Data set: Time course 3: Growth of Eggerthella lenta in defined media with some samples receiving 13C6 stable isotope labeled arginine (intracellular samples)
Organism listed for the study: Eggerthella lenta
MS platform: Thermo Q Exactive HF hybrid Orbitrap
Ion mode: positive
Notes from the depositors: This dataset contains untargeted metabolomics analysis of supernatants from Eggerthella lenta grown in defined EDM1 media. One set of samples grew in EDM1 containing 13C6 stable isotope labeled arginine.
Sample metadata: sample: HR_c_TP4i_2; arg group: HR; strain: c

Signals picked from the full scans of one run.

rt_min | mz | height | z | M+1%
4.75 | 157.1702 | 1.2e5 | - | -
4.75 | 322.2858 | 5.8e4 | - | -
4.75 | 70.9420 | 5.7e4 | - | -
4.75 | 145.1054 | 5.3e4 | - | -
4.75 | 71.9711 | 4.9e4 | - | -
4.75 | 134.0813 | 4.4e4 | - | -
4.75 | 161.9735 | 4.3e4 | - | -
4.75 | 214.2041 | 4.1e4 | - | -
4.76 | 158.9725 | 1.5e5 | - | -
4.77 | 117.0852 | 2.0e5 | - | -
4.77 | 83.0605 | 1.3e5 | - | -
4.77 | 196.1561 | 9.5e4 | - | -
4.77 | 302.9164 | 4.5e4 | - | -
4.77 | 64.0160 | 4.3e4 | - | -
4.78 | 214.0305 | 3.0e5 | - | -
4.78 | 99.0138 | 1.2e5 | - | -
4.78 | 60.0576 | 7.8e4 | - | -
4.78 | 140.9669 | 7.6e4 | - | -
4.78 | 182.9383 | 7.1e4 | - | -
4.78 | 231.1302 | 6.8e4 | - | -
4.78 | 258.8860 | 5.2e4 | - | -
4.78 | 213.9746 | 5.1e4 | - | -
4.78 | 153.1389 | 4.4e4 | - | -
4.79 | 100.5101 | 4.3e4 | - | -
4.80 | 110.5218 | 6.8e4 | - | -
4.80 | 198.1599 | 4.9e4 | - | -
4.81 | 137.0460 | 3.7e5 | - | -
4.81 | 167.0933 | 9.3e4 | - | -
4.81 | 183.0325 | 6.5e4 | - | -
4.81 | 103.1312 | 5.4e4 | - | -
4.81 | 137.9985 | 4.7e4 | - | -
4.81 | 106.0500 | 4.0e4 | - | -
4.82 | 196.1608 | 2.5e5 | - | -
4.82 | 141.9537 | 2.4e5 | - | -
4.82 | 89.9400 | 1.2e5 | - | -
4.82 | 197.1674 | 1.1e5 | - | -
4.82 | 197.0014 | 8.5e4 | - | -
4.82 | 118.9430 | 7.5e4 | - | -
4.82 | 214.0535 | 6.8e4 | - | -
4.82 | 419.7750 | 5.4e4 | - | -
4.83 | 165.1251 | 3.0e5 | - | -
4.83 | 197.1680 | 1.1e5 | - | -
4.83 | 160.1084 | 5.6e4 | - | -
4.83 | 165.1138 | 5.1e4 | - | -
4.83 | 60.0810 | 4.5e4 | - | -
4.84 | 104.0707 | 1.5e5 | - | -
4.84 | 214.1294 | 8.3e4 | - | -
4.84 | 217.0980 | 7.4e4 | - | -
4.85 | 268.1043 | 6.4e5 | 1 | 30
4.85 | 214.0570 | 9.5e4 | - | -
4.85 | 505.7498 | 6.9e4 | - | -
4.85 | 196.1869 | 6.8e4 | - | -
4.85 | 183.0008 | 6.0e4 | - | -
4.85 | 306.2277 | 6.0e4 | - | -
4.85 | 313.9291 | 5.3e4 | - | -
4.85 | 260.1511 | 5.2e4 | - | -
4.85 | 206.1394 | 4.1e4 | - | -
4.85 | 316.7973 | 4.1e4 | - | -
4.86 | 141.9273 | 8.2e4 | - | -
4.86 | 309.8954 | 4.7e4 | - | -
4.86 | 80.0496 | 4.1e4 | - | -
4.87 | 60.0446 | 6.6e5 | - | -
4.87 | 125.1075 | 5.3e5 | 1 | 7
4.87 | 182.9930 | 2.4e5 | - | -
4.87 | 99.0138 | 1.1e5 | - | -
4.87 | 196.1193 | 7.3e4 | - | -
4.87 | 140.9668 | 5.8e4 | - | -
4.88 | 359.8190 | 2.7e5 | - | -
4.88 | 196.1804 | 2.1e5 | - | -
4.88 | 224.0125 | 2.1e5 | - | -
4.88 | 218.2120 | 1.9e5 | - | -
4.88 | 405.8246 | 8.6e4 | - | -
4.88 | 198.1957 | 7.9e4 | - | -
4.88 | 209.9460 | 7.3e4 | - | -
4.88 | 200.0743 | 6.1e4 | - | -
4.88 | 357.8239 | 6.1e4 | - | -
4.88 | 168.9198 | 5.3e4 | - | -
4.88 | 101.0711 | 4.4e4 | - | -
4.89 | 197.1684 | 9.2e4 | - | -
4.89 | 60.0576 | 8.4e4 | - | -
4.89 | 371.3274 | 5.1e4 | - | -
4.89 | 142.0005 | 4.5e4 | - | -
4.89 | 214.9777 | 8.7e4 | - | -
4.89 | 141.9725 | 4.4e4 | - | -
4.90 | 116.1435 | 1.4e5 | - | -
4.90 | 140.9666 | 6.5e4 | - | -
4.90 | 183.0294 | 6.5e4 | - | -
4.90 | 140.1266 | 5.5e4 | - | -
4.90 | 133.9271 | 4.9e4 | - | -
4.90 | 214.1333 | 4.7e4 | - | -
4.91 | 213.2132 | 1.8e5 | - | -
4.91 | 214.9724 | 1.6e5 | - | -
4.91 | 144.0811 | 1.3e5 | - | -
4.91 | 142.9557 | 1.3e5 | - | -
4.91 | 117.1388 | 6.9e4 | - | -
4.91 | 194.1591 | 4.9e4 | - | -
4.91 | 272.9029 | 4.7e4 | - | -
4.91 | 582.6585 | 4.0e4 | - | -
4.92 | 228.2323 | 5.0e4 | - | -
4.92 | 112.0181 | 4.3e4 | - | -
4.93 | 101.1155 | 7.1e5 | - | -
4.93 | 99.0918 | 4.1e5 | - | -
4.93 | 102.0915 | 3.8e5 | - | -
4.93 | 84.0809 | 1.8e5 | - | -
4.94 | 640.5970 | 9.7e4 | - | -
4.94 | 631.9914 | 6.3e4 | - | -
4.94 | 640.7977 | 6.0e4 | - | -
4.94 | 248.8629 | 5.1e4 | - | -
4.94 | 178.0354 | 5.0e4 | - | -
4.95 | 214.1454 | 3.2e5 | - | -
4.95 | 392.7927 | 1.5e5 | - | -
4.95 | 313.1950 | 5.5e4 | - | -
4.96 | 83.0856 | 6.8e5 | 1 | 7
4.96 | 196.1804 | 2.2e5 | - | -
4.96 | 73.0762 | 2.0e5 | - | -
4.96 | 175.1192 | 1.6e5 | - | -
4.96 | 196.1520 | 9.7e4 | - | -
4.96 | 182.9702 | 8.9e4 | - | -
4.96 | 101.1092 | 8.2e4 | - | -
4.96 | 244.8672 | 8.1e4 | - | -
4.96 | 196.2197 | 7.7e4 | - | -
4.96 | 214.0512 | 7.1e4 | - | -
4.96 | 316.7973 | 6.1e4 | - | -
4.96 | 155.9744 | 5.9e4 | - | -
4.96 | 122.9641 | 5.1e4 | - | -
4.97 | 143.9592 | 5.9e5 | - | -
4.97 | 61.0399 | 5.0e5 | - | -
4.97 | 214.0319 | 3.1e5 | 1 | 14
4.97 | 98.9615 | 1.7e5 | - | -
4.97 | 182.9396 | 7.7e4 | - | -
4.97 | 90.0915 | 7.2e4 | - | -
4.97 | 109.0225 | 6.2e4 | - | -
4.97 | 128.0820 | 5.4e4 | - | -
4.97 | 99.0555 | 5.4e4 | - | -
4.97 | 184.1814 | 4.2e4 | - | -
4.97 | 127.0980 | 4.2e4 | - | -
4.97 | 94.0653 | 4.1e4 | - | -
4.97 | 190.9789 | 4.0e4 | - | -
4.97 | 241.2282 | 4.0e4 | - | -
4.97 | 216.1600 | 4.0e4 | - | -
4.98 | 318.7926 | 2.1e5 | - | -
4.98 | 214.1270 | 6.9e4 | - | -
4.98 | 140.9668 | 6.2e4 | - | -
4.98 | 78.0422 | 5.4e4 | - | -
4.98 | 226.0125 | 5.1e4 | - | -
4.98 | 208.1699 | 5.0e4 | - | -
4.98 | 676.0185 | 4.2e4 | - | -
4.98 | 225.2046 | 4.0e4 | - | -
4.98 | 106.0686 | 6.5e5 | - | -
4.98 | 196.1593 | 2.6e5 | - | -
4.98 | 163.9907 | 1.3e5 | - | -
4.98 | 223.0544 | 4.5e4 | - | -
4.98 | 336.8031 | 4.4e4 | - | -
4.98 | 675.8188 | 4.3e4 | - | -
4.98 | 542.7004 | 4.1e4 | - | -
4.99 | 74.0932 | 7.3e4 | - | -
4.99 | 269.2228 | 4.7e4 | - | -
4.99 | 156.1385 | 4.5e4 | - | -
5.02 | 214.1158 | 1.8e5 | - | -
5.02 | 343.2958 | 1.1e5 | - | -
5.02 | 197.1683 | 1.1e5 | - | -
5.02 | 60.0810 | 6.9e4 | - | -
5.02 | 658.4076 | 4.0e4 | - | -
5.03 | 60.0576 | 1.1e5 | - | -
5.03 | 214.1192 | 1.1e5 | - | -
5.03 | 146.0272 | 8.8e4 | - | -
5.03 | 130.0501 | 8.4e4 | - | -
5.03 | 214.1326 | 7.8e4 | - | -
5.03 | 313.1436 | 6.1e4 | - | -
5.04 | 99.0139 | 1.5e5 | - | -
5.04 | 115.1231 | 1.4e5 | - | -
5.04 | 303.1741 | 1.1e5 | - | -
5.04 | 61.0109 | 1.0e5 | - | -
5.04 | 224.9885 | 6.7e4 | - | -
5.04 | 338.3421 | 5.0e4 | - | -
5.04 | 196.0488 | 3.9e4 | - | -
5.04 | 131.9299 | 1.5e5 | - | -
5.04 | 214.0603 | 1.1e5 | - | -
5.04 | 214.1228 | 8.4e4 | - | -
5.04 | 125.0905 | 8.2e4 | - | -
5.04 | 91.1133 | 8.2e4 | - | -
5.04 | 228.2324 | 4.9e4 | - | -
5.04 | 135.1018 | 4.3e4 | - | -
5.04 | 343.2121 | 4.0e4 | - | -
5.05 | 77.0390 | 7.2e5 | - | -
5.05 | 141.9536 | 1.6e5 | - | -
5.05 | 218.1747 | 1.2e5 | - | -
5.05 | 198.1957 | 8.0e4 | - | -
5.05 | 193.9299 | 4.3e4 | - | -
5.05 | 181.1701 | 4.0e4 | - | -
5.05 | 133.9600 | 4.0e4 | - | -
5.06 | 198.1769 | 2.5e5 | - | -
5.06 | 155.1181 | 6.9e4 | - | -
5.06 | 196.2226 | 6.7e4 | - | -
5.06 | 112.9670 | 4.7e4 | - | -
5.06 | 300.2023 | 4.4e4 | - | -
5.07 | 334.2228 | 4.1e5 | 1 | 18
5.07 | 214.0284 | 1.7e5 | - | -
5.07 | 87.0042 | 1.1e5 | - | -
5.07 | 226.1447 | 4.8e4 | - | -
5.08 | 92.0370 | 4.9e5 | - | -
5.08 | 134.1111 | 3.6e5 | - | -
5.08 | 77.9989 | 8.3e4 | - | -
5.08 | 110.5219 | 8.2e4 | - | -
5.08 | 182.9409 | 5.4e4 | - | -
5.09 | 113.1636 | 3.5e5 | - | -
5.09 | 89.5068 | 3.0e5 | - | -
5.09 | 97.5145 | 1.4e5 | - | -
5.09 | 130.0976 | 1.4e5 | - | -
5.09 | 99.0138 | 1.4e5 | - | -
5.09 | 233.1221 | 5.6e4 | - | -
5.09 | 68.9937 | 4.2e4 | - | -
5.09 | 226.0130 | 4.0e4 | - | -
5.10 | 183.9853 | 1.0e5 | - | -
5.10 | 195.9936 | 5.2e4 | - | -
5.10 | 151.0967 | 4.6e4 | - | -
5.11 | 214.1241 | 1.1e5 | - | -
5.11 | 183.0311 | 6.3e4 | - | -
5.12 | 214.1481 | 3.1e5 | - | -
5.12 | 164.1283 | 6.8e4 | - | -
5.13 | 214.0637 | 1.3e5 | - | -
5.13 | 213.2073 | 9.4e4 | - | -
5.13 | 184.5399 | 7.2e4 | - | -
5.13 | 214.1089 | 3.4e5 | - | -
5.13 | 214.9776 | 9.2e4 | - | -
5.13 | 196.1887 | 6.6e4 | - | -
5.13 | 111.9846 | 6.0e4 | - | -
5.13 | 217.0977 | 5.3e4 | - | -
5.13 | 194.1181 | 4.4e4 | - | -
5.13 | 141.9291 | 4.3e4 | - | -
5.15 | 85.0761 | 4.1e5 | - | -
5.15 | 154.9904 | 2.3e5 | - | -
5.15 | 355.8768 | 5.8e4 | - | -
5.16 | 473.3415 | 6.4e4 | - | -
5.16 | 202.1802 | 4.3e4 | - | -
5.17 | 198.1958 | 8.2e4 | - | -
5.17 | 214.0533 | 6.6e4 | - | -
5.17 | 182.9699 | 4.9e4 | - | -
5.18 | 159.0267 | 5.2e4 | - | -
5.19 | 73.0649 | 3.2e5 | - | -
5.19 | 214.0297 | 2.6e5 | - | -
5.19 | 99.0139 | 1.3e5 | - | -
5.19 | 257.2229 | 7.0e4 | - | -
5.19 | 313.9292 | 4.0e4 | - | -
5.20 | 318.8868 | 1.1e5 | - | -
5.20 | 177.1236 | 7.5e4 | - | -
5.20 | 316.7973 | 6.7e4 | - | -
5.20 | 196.1529 | 6.6e4 | - | -
5.20 | 181.1335 | 5.0e4 | - | -
5.20 | 331.9164 | 4.9e4 | - | -
5.20 | 154.9670 | 4.5e4 | - | -
5.20 | 145.9796 | 4.3e4 | - | -
5.21 | 77.0390 | 6.2e5 | - | -
5.21 | 114.0915 | 4.4e5 | - | -
5.21 | 131.1181 | 3.2e5 | - | -
5.21 | 214.1123 | 2.4e5 | - | -
5.21 | 88.1122 | 2.1e5 | - | -
5.21 | 117.1023 | 1.1e5 | - | -
5.21 | 84.0446 | 6.2e4 | - | -
5.21 | 163.1230 | 4.5e4 | - | -
5.21 | 117.1104 | 4.1e4 | - | -
5.21 | 141.9293 | 4.0e4 | - | -
5.22 | 214.1461 | 3.0e5 | - | -
5.22 | 99.0918 | 1.9e5 | - | -
5.22 | 197.1682 | 1.0e5 | - | -
5.22 | 140.9666 | 4.6e4 | - | -
5.22 | 128.0821 | 4.0e4 | - | -
5.23 | 102.0914 | 1.7e5 | - | -
5.23 | 215.1052 | 1.2e5 | - | -
5.23 | 101.0962 | 7.0e4 | - | -
5.23 | 227.2196 | 4.5e4 | - | -
5.23 | 214.2118 | 4.3e4 | - | -
5.25 | 214.1156 | 1.1e5 | - | -
5.25 | 584.3572 | 4.3e4 | - | -
5.26 | 96.9612 | 1.1e5 | - | -
5.26 | 214.0603 | 1.0e5 | - | -
5.26 | 214.1226 | 9.0e4 | - | -
5.26 | 214.0444 | 6.5e4 | - | -
5.26 | 110.5218 | 6.5e4 | - | -
5.27 | 182.9766 | 1.4e5 | - | -
5.27 | 277.8604 | 6.4e4 | - | -
5.27 | 223.0542 | 4.7e4 | - | -
5.27 | 276.1269 | 4.6e4 | - | -
5.28 | 196.1835 | 8.2e4 | - | -
5.28 | 112.0758 | 5.0e4 | - | -
5.28 | 214.1494 | 2.9e5 | - | -
5.28 | 120.1036 | 1.8e5 | - | -
5.28 | 320.2070 | 1.6e5 | - | -
5.28 | 214.1273 | 6.5e4 | - | -
5.28 | 214.1381 | 6.2e4 | - | -
5.28 | 242.2223 | 4.5e4 | - | -
5.28 | 141.9902 | 4.3e4 | - | -
5.29 | 196.1525 | 7.4e4 | - | -
5.29 | 231.1029 | 6.1e4 | - | -
5.29 | 132.0658 | 4.2e4 | - | -
5.30 | 196.1615 | 2.1e5 | - | -
5.30 | 74.0994 | 8.8e4 | - | -
5.30 | 214.0486 | 6.5e4 | - | -
5.30 | 198.1600 | 5.8e4 | - | -
5.31 | 77.0390 | 6.5e5 | 1 | 9
5.32 | 208.1699 | 4.4e4 | - | -
5.33 | 198.1769 | 2.1e5 | - | -
5.33 | 182.9765 | 1.4e5 | - | -
5.33 | 233.1219 | 5.8e4 | - | -
5.34 | 196.1561 | 1.2e5 | - | -
5.34 | 110.5219 | 6.8e4 | - | -
5.34 | 129.0659 | 4.6e4 | - | -
5.34 | 179.0643 | 4.5e4 | - | -
5.38 | 302.1966 | 1.7e5 | - | -
5.38 | 215.1045 | 1.1e5 | - | -
5.38 | 214.1192 | 1.1e5 | - | -
5.38 | 196.1177 | 5.4e4 | - | -
5.38 | 88.0507 | 4.5e4 | - | -
5.38 | 338.3422 | 4.0e4 | - | -
5.39 | 258.1703 | 5.4e5 | 1 | 14
5.39 | 214.0329 | 3.1e5 | - | -
5.39 | 198.1952 | 9.6e4 | - | -
5.39 | 178.0355 | 5.3e4 | - | -
5.39 | 143.1180 | 4.8e4 | - | -
5.39 | 540.3314 | 4.6e4 | - | -
5.39 | 170.1175 | 4.5e4 | - | -
5.39 | 141.9281 | 4.3e4 | - | -
5.39 | 650.3965 | 4.0e4 | - | -
5.39 | 100.5101 | 4.0e4 | - | -
5.40 | 196.1197 | 7.3e4 | - | -
5.40 | 139.9989 | 6.3e4 | - | -
5.40 | 127.0868 | 6.2e4 | - | -
5.40 | 194.1181 | 5.7e4 | - | -
5.40 | 141.9692 | 4.6e4 | - | -
5.41 | 77.0390 | 6.5e5 | - | -
5.41 | 214.0298 | 2.4e5 | - | -
5.41 | 198.1768 | 2.3e5 | - | -
5.41 | 183.9853 | 7.7e4 | - | -
5.41 | 76.0394 | 6.5e4 | - | -
5.41 | 128.0820 | 4.9e4 | - | -
5.41 | 230.2476 | 4.7e4 | - | -
5.41 | 320.8840 | 4.5e4 | - | -
5.41 | 141.1025 | 4.4e4 | - | -
5.42 | 127.0728 | 3.7e5 | - | -
5.42 | 293.1909 | 1.3e5 | - | -
5.42 | 182.9759 | 1.1e5 | - | -
5.42 | 213.9736 | 3.9e4 | - | -
5.43 | 231.1030 | 5.5e4 | - | -
5.43 | 234.1153 | 5.5e4 | - | -
5.44 | 85.1323 | 1.1e5 | - | -
5.45 | 226.0903 | 7.2e4 | - | -
5.45 | 103.0867 | 4.5e4 | - | -
5.45 | 225.2045 | 4.0e4 | - | -
5.46 | 300.1267 | 7.1e4 | - | -
5.46 | 371.3162 | 6.6e4 | - | -
5.46 | 231.1301 | 5.9e4 | - | -
5.47 | 198.1769 | 2.4e5 | - | -
5.47 | 233.1217 | 5.0e4 | - | -
5.47 | 99.0554 | 4.4e4 | - | -
5.48 | 60.0446 | 7.2e5 | - | -
5.48 | 76.0758 | 2.4e5 | - | -
5.48 | 134.0812 | 8.8e4 | - | -
5.48 | 196.1554 | 8.7e4 | - | -
5.48 | 74.0939 | 6.8e4 | - | -
5.48 | 126.0551 | 4.6e4 | - | -
5.48 | 184.1446 | 4.1e4 | - | -
5.49 | 341.9244 | 4.3e4 | - | -
5.49 | 154.9670 | 4.0e4 | - | -
5.50 | 214.1088 | 3.5e5 | - | -
5.50 | 91.0543 | 8.5e4 | - | -
5.50 | 198.1959 | 8.1e4 | - | -
5.50 | 219.0482 | 6.1e4 | - | -
5.50 | 584.3569 | 5.8e4 | - | -
5.50 | 271.1783 | 4.5e4 | - | -
5.50 | 87.0442 | 4.1e4 | - | -
5.51 | 251.1502 | 5.6e4 | - | -
5.52 | 103.0543 | 6.3e4 | - | -
5.53 | 293.1911 | 1.3e5 | - | -
5.53 | 110.0602 | 1.0e5 | - | -
5.54 | 195.1233 | 7.9e4 | - | -
5.55 | 215.1046 | 9.9e4 | - | -
5.55 | 99.0138 | 7.6e4 | - | -
5.55 | 118.0676 | 5.8e4 | - | -
5.56 | 77.0389 | 6.8e5 | 1 | 7
5.56 | 233.1217 | 5.6e4 | - | -
5.57 | 198.1768 | 2.6e5 | - | -
5.57 | 73.0762 | 1.7e5 | - | -
5.57 | 215.1049 | 1.2e5 | - | -
5.57 | 231.1300 | 6.7e4 | - | -
5.57 | 392.2466 | 6.3e4 | - | -
5.58 | 214.1224 | 8.3e4 | - | -
5.59 | 90.0915 | 3.1e5 | - | -
5.59 | 214.1448 | 2.5e5 | - | -
5.59 | 120.0657 | 2.1e5 | - | -
5.59 | 60.0576 | 1.2e5 | - | -
5.59 | 434.7808 | 9.8e4 | 2 | 56
5.59 | 562.3435 | 6.9e4 | - | -
5.59 | 100.0394 | 6.2e4 | - | -
5.59 | 239.1494 | 5.6e4 | - | -
5.59 | 88.0951 | 5.4e4 | - | -
5.59 | 196.2183 | 4.8e4 | - | -
5.59 | 628.3825 | 4.7e4 | - | -
5.60 | 214.1472 | 3.2e5 | - | -
5.60 | 143.9592 | 2.5e5 | - | -
5.60 | 148.0429 | 2.1e5 | - | -
